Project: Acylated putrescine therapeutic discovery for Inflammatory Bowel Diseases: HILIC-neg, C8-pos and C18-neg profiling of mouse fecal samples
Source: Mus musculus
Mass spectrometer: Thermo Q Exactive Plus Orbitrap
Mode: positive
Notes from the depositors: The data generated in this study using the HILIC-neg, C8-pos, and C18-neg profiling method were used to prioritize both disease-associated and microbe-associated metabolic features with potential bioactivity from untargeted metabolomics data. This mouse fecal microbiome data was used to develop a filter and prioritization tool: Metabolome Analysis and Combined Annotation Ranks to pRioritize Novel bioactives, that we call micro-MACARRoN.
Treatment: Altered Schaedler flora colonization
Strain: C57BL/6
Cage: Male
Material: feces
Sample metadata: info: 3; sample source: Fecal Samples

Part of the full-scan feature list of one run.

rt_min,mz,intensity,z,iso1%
0.48,236.071,6.3e6,-,-
0.56,268.176,4.8e6,1,13
0.57,265.111,2.4e6,1,12
0.59,222.019,2.3e6,1,5
0.59,330.115,1.5e6,1,15
0.60,363.068,2.2e6,1,13
0.61,267.133,1.7e6,1,17
0.62,227.139,3.6e6,1,7
0.62,434.188,7.4e6,1,19
0.62,254.161,3.6e6,1,12
0.62,456.170,2.8e6,1,21
0.62,308.196,2.7e6,1,18
0.63,271.122,2.3e6,-,-
0.63,229.154,2.1e7,1,12
0.63,241.154,5.9e6,1,12
0.63,347.094,2.4e6,1,15
0.63,311.121,2.1e6,1,14
0.66,270.094,3.6e6,1,12
0.67,460.220,1.5e6,1,28
0.68,227.102,2.5e6,1,11
0.68,312.111,2.0e6,1,9
0.69,230.042,2.2e6,-,-
0.69,270.192,1.7e6,1,12
0.69,493.280,2.9e7,1,32
0.69,438.238,1.3e7,1,27
0.70,613.281,3.3e7,1,32
0.70,430.210,4.6e6,1,23
0.70,639.323,3.5e6,1,36
0.70,372.168,2.8e6,1,25
0.70,498.288,2.5e6,1,33
0.70,505.279,2.4e6,1,24
0.70,611.266,2.0e6,1,34
0.70,311.160,1.9e6,1,16
0.70,297.144,1.6e6,1,15
0.70,516.299,1.5e6,1,35
0.70,488.252,1.5e6,1,21
0.70,618.237,1.5e6,-,-
0.70,441.201,2.5e7,1,26
0.70,533.325,6.2e6,1,33
0.70,411.191,5.1e6,1,24
0.70,480.277,2.8e6,1,29
0.70,468.249,2.0e6,-,-
0.70,533.296,1.7e6,1,26
0.70,246.170,1.6e6,1,18
0.70,589.302,1.6e6,1,37
0.71,541.265,2.0e6,1,27
0.71,290.159,1.6e6,1,20
0.71,621.312,1.5e6,1,40
0.71,463.183,5.8e6,1,28
0.71,549.290,1.7e6,1,26
0.75,323.206,1.7e6,1,15
0.76,347.094,1.6e6,1,13
2.25,493.280,2.8e6,1,32
2.54,438.238,7.8e6,1,27
2.54,460.219,6.3e6,1,27
2.73,236.071,8.5e6,-,-
2.82,430.210,2.4e6,1,20
3.02,433.172,1.1e7,1,26
3.02,411.190,6.9e6,1,26
3.03,873.366,1.8e6,1,55
3.03,463.183,3.3e7,1,27
3.03,441.201,2.8e7,1,27
3.03,903.376,3.4e6,1,54
3.05,499.254,1.8e6,-,-
3.12,541.265,3.3e6,1,30
3.12,505.278,2.8e6,1,24
3.12,488.252,1.6e6,1,22
3.16,334.185,1.8e6,1,17
3.23,323.206,4.7e6,1,17
3.23,340.232,2.6e6,1,15
3.26,611.266,2.9e6,1,32
3.32,563.320,1.6e6,1,29
3.38,282.203,2.1e6,1,16
3.41,563.246,1.7e6,1,29
3.41,529.293,1.6e6,1,26
3.42,541.265,3.7e6,1,31
3.42,573.291,1.7e6,1,36
3.42,585.291,6.5e6,1,33
3.42,630.307,4.2e6,2,56
3.42,603.301,2.8e6,1,35
3.43,613.281,1.0e8,1,30
3.43,498.287,5.7e6,1,30
3.43,618.236,3.7e6,1,31
3.43,462.266,2.2e6,1,28
3.44,398.274,1.5e7,1,19
3.44,381.247,4.0e6,1,20
3.44,403.229,1.8e6,1,17
3.45,489.306,7.7e6,1,29
3.46,511.254,2.2e6,1,26
3.46,511.288,1.5e6,1,24
3.47,412.235,2.0e6,1,18
3.47,442.300,1.6e6,-,-
3.48,533.325,2.0e7,1,29
3.48,480.277,6.8e6,1,30
3.48,516.298,4.1e6,1,34
3.48,538.280,1.7e6,-,-
3.48,539.285,1.5e6,1,27
3.48,607.273,1.5e6,-,-
3.49,555.280,1.5e6,1,30
3.49,244.190,3.8e6,1,14
3.50,226.180,1.2e7,1,14
3.50,266.172,4.8e6,1,15
3.50,486.326,1.8e6,1,25
3.52,400.269,2.2e6,1,23
3.58,402.284,3.2e6,1,24
3.58,545.332,2.2e6,1,31
3.60,456.316,2.1e7,1,24
3.61,266.172,6.9e6,1,14
3.61,244.190,5.7e6,1,14
3.62,226.180,1.8e7,1,15
3.62,597.286,1.5e6,1,39
3.62,500.342,2.1e6,1,26
3.63,544.368,1.6e6,1,27
3.63,228.195,2.5e7,1,14
3.63,282.203,1.5e7,1,16
3.64,250.177,2.9e6,1,15
3.65,276.195,5.6e6,1,19
3.65,316.188,2.4e6,1,17
3.66,326.232,4.2e6,1,22
3.66,466.316,2.5e6,1,30
3.68,327.007,7.3e6,1,10
3.68,331.001,2.3e6,1,11
3.71,490.290,8.7e6,1,28
3.71,591.317,6.1e6,1,37
3.71,512.272,2.8e6,1,29
3.72,514.358,2.1e7,1,28
3.72,589.301,2.9e6,1,37
3.72,361.284,4.3e6,1,25
3.72,280.188,1.6e6,1,16
3.72,395.290,1.5e6,1,26
3.73,401.277,1.6e6,-,-
3.73,428.300,2.3e6,1,26
3.74,379.295,8.0e6,1,24
3.74,558.384,1.8e6,1,32
3.74,488.275,4.4e6,1,28
3.74,394.225,4.4e6,1,21
3.76,533.325,1.8e7,1,30
3.76,516.298,3.6e6,1,29
3.76,498.287,3.1e6,1,29
3.76,480.277,2.6e6,1,29
3.76,383.326,2.3e6,1,25
3.76,538.280,1.7e6,1,34
3.80,258.206,5.1e6,1,14
3.80,401.277,1.7e6,1,24
3.81,274.273,7.8e6,1,18
3.81,280.188,1.7e6,1,16
3.82,430.315,3.8e6,1,28
3.82,572.399,1.5e7,1,30
3.83,616.425,1.5e6,1,35
3.83,230.247,3.4e6,-,-
3.83,567.317,2.7e6,1,33
3.84,300.289,2.0e6,1,21
3.84,381.310,1.9e6,1,26
3.84,431.276,3.3e6,1,27
3.84,221.117,2.8e6,1,14
3.84,277.179,1.9e6,1,19
3.84,555.309,1.7e6,1,30
3.85,426.320,5.2e6,1,26
3.85,391.283,2.2e6,1,26
3.86,494.346,3.5e6,1,30
3.86,386.289,1.7e6,1,23
3.87,288.289,3.9e7,1,19
3.87,228.195,1.8e7,1,15
3.87,296.219,8.1e6,1,16
3.87,242.211,3.3e6,1,14
3.87,239.161,1.5e6,1,15
3.88,513.318,1.5e6,1,34
3.89,337.234,1.6e6,1,19
3.89,297.242,2.1e6,1,21
3.90,279.231,1.6e6,1,20
3.91,344.279,2.0e6,1,20
3.91,630.441,1.1e7,1,33
3.91,368.279,8.9e6,1,25
3.91,244.263,3.0e6,1,15
3.91,456.331,8.3e6,1,29
3.92,430.887,2.6e6,1,12
3.92,304.284,7.3e6,1,19
3.93,546.308,1.5e6,1,28
3.93,343.295,3.2e6,1,23
3.94,304.298,2.4e6,1,21
3.94,382.294,4.3e6,1,23
3.95,442.352,8.5e6,1,27
3.97,249.182,2.1e6,1,15
4.00,688.483,7.0e6,1,37
4.01,299.161,4.0e6,1,18
4.01,277.179,2.8e6,1,19
4.01,392.315,1.4e6,1,27
4.02,302.305,2.0e7,1,20
4.04,370.294,4.9e6,1,21
4.04,301.140,3.1e6,1,19
4.04,284.221,2.3e6,1,17
4.05,279.158,1.5e7,1,18
4.07,258.279,5.6e6,1,16
4.07,328.320,4.4e6,1,23
4.07,453.368,1.6e6,1,30
4.07,249.184,1.6e6,1,19
4.08,450.357,1.6e6,1,31
4.08,259.190,1.6e6,1,16
4.08,316.320,1.4e7,1,19
4.10,746.524,3.5e6,1,40
4.11,396.310,7.5e6,1,26
4.15,267.171,2.3e6,1,13
4.16,372.310,2.4e6,1,24
4.18,332.330,1.8e6,1,28
4.19,332.315,2.9e6,1,21
4.19,285.205,1.6e6,1,16
4.20,308.255,2.2e6,1,18
4.20,411.300,2.5e6,2,39
4.20,286.273,1.8e6,1,17
4.21,277.216,3.9e6,1,20
4.22,318.300,1.1e7,1,21
4.22,295.226,7.6e6,1,19
4.22,340.281,4.0e6,1,18
4.22,317.208,1.8e6,1,20
4.23,297.203,5.3e6,1,17
4.23,257.211,1.5e6,1,16
4.24,399.250,5.9e6,1,20
4.24,354.336,2.0e6,1,27
4.27,330.209,3.0e6,1,19
4.31,279.231,6.1e6,-,-
4.31,355.283,1.6e6,-,-
4.31,395.276,4.5e6,-,-
4.31,398.326,2.3e6,1,25
4.32,330.336,6.0e7,1,22
4.32,440.321,2.3e6,2,51
4.32,304.247,2.1e6,1,18
4.32,255.231,1.9e6,1,20
4.35,437.348,1.8e6,1,26
4.38,302.304,3.0e6,1,20
4.38,324.287,1.9e6,1,20
4.39,286.310,7.6e6,1,21
4.40,621.553,2.7e6,1,38
4.40,300.289,3.2e7,1,20
4.40,322.271,3.2e7,1,20
4.43,424.341,1.2e7,1,28
4.45,297.242,2.0e6,1,21
4.47,281.247,4.2e6,1,21
4.47,321.239,1.7e6,1,22
4.48,299.257,1.8e6,1,22
4.48,469.342,1.7e6,2,49
4.48,356.351,9.7e6,1,24
4.48,344.225,2.0e6,1,19
4.49,284.294,2.3e6,1,21
4.50,634.451,1.4e6,-,-
4.51,546.399,7.1e6,1,32
4.51,590.425,3.2e6,1,34
4.51,326.268,2.2e6,1,20
4.52,502.373,1.2e7,1,32
4.52,459.350,4.3e6,1,17
4.52,397.294,1.9e6,-,-
4.52,228.232,1.4e6,1,15
4.52,414.320,1.4e7,1,25
4.52,370.294,9.4e6,1,24
4.53,458.347,1.6e7,-,-
4.53,313.273,1.8e6,1,21
4.56,400.341,3.4e6,1,25
4.56,236.071,8.5e6,-,-
4.58,344.315,1.5e6,1,23
4.64,564.402,1.5e6,2,67
4.66,467.312,2.9e6,1,28
4.66,375.250,1.5e7,1,23
4.66,353.268,9.5e6,1,23
4.66,538.316,2.5e6,-,-
4.68,285.242,2.9e7,1,18
4.68,334.294,2.0e6,1,22
4.68,325.234,6.4e7,1,18
4.68,303.252,4.3e7,1,19
4.68,627.479,1.2e7,1,37
4.68,320.279,7.7e6,1,18
4.68,341.208,2.0e6,1,20
4.68,346.275,1.6e6,1,19
4.69,542.320,1.9e6,1,26
4.69,520.339,2.6e7,1,29
4.70,283.262,6.1e6,1,18
4.70,468.388,2.3e6,1,26
4.70,323.255,1.7e6,1,23
4.70,265.252,1.5e6,1,21
4.71,424.362,2.8e6,1,23
4.71,380.336,1.6e6,1,20
4.73,426.356,2.5e6,1,26
4.74,543.342,6.6e6,1,34
4.75,502.315,6.5e7,1,32
4.75,485.289,3.2e7,1,32
4.75,507.270,5.9e6,1,30
4.75,528.311,2.2e6,1,35
4.75,337.200,1.6e6,1,24
4.76,516.331,7.7e6,1,35
4.77,351.250,1.3e7,1,21
4.77,329.268,6.9e6,1,20
4.77,311.257,2.5e6,1,23
4.79,358.367,1.1e7,1,24
4.84,236.071,8.0e6,-,-
4.86,374.302,1.6e6,1,24
4.86,496.339,6.8e7,1,26
4.86,324.289,1.1e7,1,21
4.86,518.321,7.1e6,1,26
4.86,346.271,4.9e6,1,20
4.86,352.320,3.6e6,1,23
4.89,454.292,2.2e6,1,26
4.93,393.239,3.6e6,-,-
4.93,339.250,2.0e6,-,-
4.95,420.331,4.4e6,1,26
4.95,398.306,5.9e6,1,24
4.95,317.268,4.1e6,1,22
4.95,299.257,2.3e6,1,17
4.95,738.530,2.0e6,-,-
4.95,775.598,2.0e6,1,53
4.96,355.283,2.3e8,1,23
4.96,377.265,1.7e8,1,23
4.96,372.310,9.4e7,1,23
4.96,263.236,7.9e7,1,19
4.96,337.273,7.2e7,1,23
4.96,386.325,1.0e7,1,26
4.96,739.527,8.0e6,1,45
4.96,412.321,3.3e6,1,26
4.96,733.575,3.2e6,-,-
4.96,336.325,2.9e6,-,-
4.96,731.541,2.6e6,1,52
4.97,245.226,2.2e7,1,18
4.97,734.572,1.2e7,1,46
4.97,281.247,2.4e6,1,21
4.97,397.310,1.7e6,-,-
4.97,439.235,1.5e6,1,26
4.98,622.443,1.5e6,2,57
4.99,438.378,1.6e6,1,31
5.03,300.289,2.4e6,1,21
5.04,522.354,2.5e7,1,29
5.05,544.336,2.3e6,1,29
5.06,296.258,8.6e6,1,20
5.06,301.213,2.2e6,1,23
5.06,323.195,1.5e6,1,19
5.06,317.178,1.5e6,1,18
5.08,256.263,4.6e7,1,17
5.08,278.245,5.0e6,1,17
5.09,236.071,5.8e6,1,10
5.13,566.347,3.8e6,1,34
5.14,471.343,2.8e6,1,31
5.15,510.354,5.8e7,1,28
5.15,532.336,4.8e6,1,29
5.18,480.343,3.1e6,1,23
5.18,379.261,1.6e6,1,21
5.18,709.538,1.5e6,1,41
5.18,388.322,3.9e6,1,28
5.19,362.325,9.5e6,-,-
5.19,374.306,9.1e6,1,21
5.19,373.310,2.5e6,-,-
5.19,727.598,1.8e6,1,53
5.20,686.572,4.0e7,1,42
5.20,685.576,9.4e6,-,-
5.20,438.296,4.3e6,1,26
5.20,415.236,2.8e6,1,21
5.21,357.278,1.5e6,-,-
5.21,327.309,1.5e6,-,-
5.22,326.305,5.3e6,-,-
5.23,526.313,2.5e6,-,-
5.23,331.283,2.4e9,1,20
5.23,313.273,1.2e9,1,20
5.23,348.310,7.2e8,1,21
5.23,353.265,3.5e8,1,21
5.23,683.541,1.4e8,1,42
5.23,239.236,8.2e7,1,18
5.23,257.247,3.2e7,1,23
5.23,691.527,2.9e7,1,46
5.23,515.395,1.3e7,2,65
5.23,221.226,1.2e7,1,17
5.23,680.533,7.6e6,2,97
5.23,690.530,6.7e6,-,-
5.23,745.511,6.4e6,1,39
5.23,714.513,2.4e6,-,-
5.23,272.265,2.2e6,-,-
5.23,1037.770,1.8e6,1,77
5.23,762.502,1.7e6,-,-
5.23,685.028,1.5e6,-,-
5.24,369.239,7.2e6,-,-
5.24,332.266,3.7e6,-,-
5.24,654.331,2.7e6,1,51
5.25,271.262,9.8e6,-,-
5.25,713.509,6.3e6,-,-
5.26,351.319,2.1e6,-,-
5.26,370.243,1.5e6,-,-
5.27,363.328,1.9e6,-,-
5.30,713.591,6.0e6,1,24
5.32,712.588,1.3e7,-,-
5.32,711.591,3.1e6,-,-
5.32,339.288,6.6e7,1,24
5.32,374.325,3.3e7,-,-
5.32,709.557,1.6e7,1,48
5.32,283.262,2.8e6,-,-
5.33,357.299,2.0e8,1,22
5.33,265.252,2.8e7,1,20
5.33,738.603,4.6e6,1,46
5.34,247.241,5.1e6,1,20
5.34,735.573,4.0e6,1,51
5.34,375.329,7.6e6,1,15
5.34,388.341,4.4e6,1,25
5.35,346.273,4.3e6,1,26
5.35,414.337,1.7e6,1,33
5.35,400.321,3.3e6,1,26
5.35,395.255,1.6e6,-,-
5.36,379.281,7.5e7,1,23
